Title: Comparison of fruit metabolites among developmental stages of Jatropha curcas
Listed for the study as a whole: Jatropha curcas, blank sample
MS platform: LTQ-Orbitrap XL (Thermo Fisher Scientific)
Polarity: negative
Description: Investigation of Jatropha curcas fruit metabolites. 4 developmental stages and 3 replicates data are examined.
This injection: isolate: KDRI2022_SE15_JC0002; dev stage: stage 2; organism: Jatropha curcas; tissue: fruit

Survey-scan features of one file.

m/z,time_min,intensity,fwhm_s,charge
413.253,39.37,4.8e5,10,1
325.201,39.42,1.5e5,10,-
647.326,39.45,1.1e5,10,-
529.175,39.51,5.5e5,12,1
345.183,39.51,3.7e5,12,-
619.420,39.51,2.3e5,9,1
489.269,39.51,1.3e5,12,-
372.202,39.51,1.2e5,16,-
658.315,39.54,6.6e5,12,1
291.196,39.54,1.9e5,9,-
240.136,39.54,1.5e5,10,-
347.180,39.54,1.1e5,9,-
429.248,39.57,4.2e5,14,1
312.225,39.68,2.3e5,17,-
571.070,39.71,1.7e5,220,-
1052.287,39.74,1.1e5,107,-
875.324,39.77,1.1e6,545,-
660.396,39.80,2.7e5,430,1
322.122,39.80,1.5e5,44,-
486.284,39.83,1.6e5,36,-
569.073,39.86,2.7e5,209,-
1321.645,39.86,1.8e5,209,-
833.356,39.86,1.3e5,116,-
962.496,39.89,2.6e5,170,-
313.237,39.92,1.2e5,23,-
101.024,39.95,4.4e5,198,-
485.281,39.98,5.1e5,41,-
658.315,40.01,1.6e5,12,1
305.175,40.01,1.4e5,9,-
529.174,40.04,1.6e5,13,1
833.506,40.10,1.1e5,11,-
976.531,40.16,1.0e5,11,-
1082.507,40.19,8.9e5,13,1
925.533,40.19,6.1e5,13,1
832.502,40.22,1.9e5,15,-
313.238,40.22,1.9e5,13,-
566.345,40.22,1.3e5,36,1
449.229,40.22,1.2e5,16,-
699.379,40.31,8.9e5,13,1
1002.482,40.31,1.1e5,11,-
